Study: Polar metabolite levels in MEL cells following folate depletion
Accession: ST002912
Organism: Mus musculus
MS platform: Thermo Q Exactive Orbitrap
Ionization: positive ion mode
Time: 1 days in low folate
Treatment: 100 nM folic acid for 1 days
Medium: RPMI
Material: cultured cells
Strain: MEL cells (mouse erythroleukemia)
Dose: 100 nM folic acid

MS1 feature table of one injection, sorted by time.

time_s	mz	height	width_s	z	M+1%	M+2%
754	383.013	9.4e4	15	-	-	-
757	369.249	7.1e5	23	1	17	-
757	407.985	1.4e5	20	-	-	-
757	401.024	8.1e4	15	-	-	-
757	744.953	6.2e4	28	-	-	-
759	202.647	1.5e5	23	2	24	-
759	233.914	1.1e5	117	-	-	-
761	133.097	6.5e5	19	1	5	-
761	115.086	2.6e5	19	-	-	-
761	744.589	9.4e4	16	-	-	-
761	404.286	9.3e4	19	1	15	-
761	247.165	9.0e4	188	-	-	-
761	157.170	8.9e4	86	-	-	-
764	202.180	4.2e5	543	-	-	-
764	128.107	3.8e5	532	-	-	-
764	172.133	3.5e5	531	-	-	-
764	154.044	3.2e5	531	-	-	-
764	179.128	1.6e5	26	2	20	-
764	744.679	1.1e5	23	-	-	-
764	245.233	1.0e5	23	-	-	-
764	330.072	6.3e4	39	-	-	-
765	424.102	9.1e4	11	-	-	-
766	235.913	1.1e5	116	-	-	-
766	399.144	6.9e4	32	-	-	-
766	175.119	6.0e4	33	-	-	-
771	144.102	5.3e5	19	1	7	-
771	189.134	2.1e5	19	-	-	-
771	142.948	6.4e4	99	-	-	-
774	390.959	1.8e5	32	-	-	-
775	243.157	2.0e5	22	2	28	-
776	328.057	1.1e5	13	1	7	-
778	340.063	3.9e5	15	1	10	9
778	526.997	2.8e5	15	1	12	3
778	988.407	9.3e4	9	-	-	-
778	548.965	6.2e4	16	-	-	-
780	988.468	6.0e4	11	-	-	-
782	545.965	4.3e5	15	1	30	19
782	583.926	1.9e5	23	-	-	-
782	372.035	1.9e5	12	1	11	17
782	586.994	1.4e5	17	1	29	-
782	567.961	6.7e4	20	-	-	-
782	602.971	6.4e4	17	-	-	-
783	545.981	2.6e5	18	1	12	-
784	561.944	7.2e5	17	1	12	-
784	563.977	3.9e5	17	1	24	16
784	127.061	1.2e5	39	-	-	-
784	442.085	1.1e5	13	-	-	-
784	562.993	1.1e5	19	-	-	-
784	988.645	1.1e5	25	-	-	-
784	262.050	7.1e4	10	-	-	-
784	182.023	6.6e4	100	-	-	-
785	152.057	1.7e5	28	-	-	-
785	988.587	9.1e4	4	-	-	-
785	422.035	7.8e4	17	-	-	-
788	444.031	4.1e5	17	-	-	-
788	598.068	2.0e5	16	1	22	-
788	405.009	1.9e5	15	1	14	-
788	364.065	9.7e4	24	-	-	-
790	933.832	5.6e4	7	-	-	-
793	659.980	6.0e4	9	-	-	-
793	477.062	2.3e5	13	1	17	-
794	660.055	7.4e4	9	-	-	-
795	499.045	6.4e4	12	1	14	-
796	779.244	1.1e5	31	-	-	-
797	857.469	1.6e5	33	-	-	-
799	857.569	1.3e5	30	-	-	-
802	715.059	2.7e5	45	-	-	-
802	659.747	1.4e5	25	-	-	-
802	857.670	1.3e5	18	-	-	-
802	779.973	1.3e5	16	-	-	-
803	290.123	2.7e5	74	-	-	-
803	659.670	8.0e4	15	-	-	-
805	779.518	4.0e5	36	-	-	-
805	779.791	2.6e5	39	-	-	-
805	714.392	2.3e5	39	-	-	-
805	857.369	1.7e5	39	-	-	-
805	709.889	5.8e4	6	-	-	-
806	714.809	7.1e5	39	-	-	-
806	779.335	2.2e5	34	-	-	-
806	247.093	1.3e5	64	-	-	-
806	659.901	1.2e5	28	-	-	-
806	952.518	9.1e4	16	-	-	-
812	714.475	4.9e5	40	-	-	-
812	779.609	4.2e5	34	-	-	-
812	779.699	3.5e5	37	-	-	-
812	779.426	3.4e5	36	-	-	-
812	779.882	2.1e5	34	-	-	-
812	857.269	1.6e5	24	-	-	-
812	272.112	1.0e5	65	-	-	-
812	933.288	9.2e4	6	-	-	-
812	136.950	6.0e4	48	-	-	-
814	659.822	1.7e5	6	-	-	-
814	715.143	1.4e5	22	-	-	-
814	857.168	1.0e5	22	-	-	-
814	659.979	6.5e4	12	-	-	-
815	991.679	9.1e4	10	-	-	-
815	991.491	8.8e4	9	-	-	-
815	793.745	6.8e4	7	-	-	-
817	933.405	1.1e5	12	-	-	-
817	539.993	6.4e4	19	-	-	-
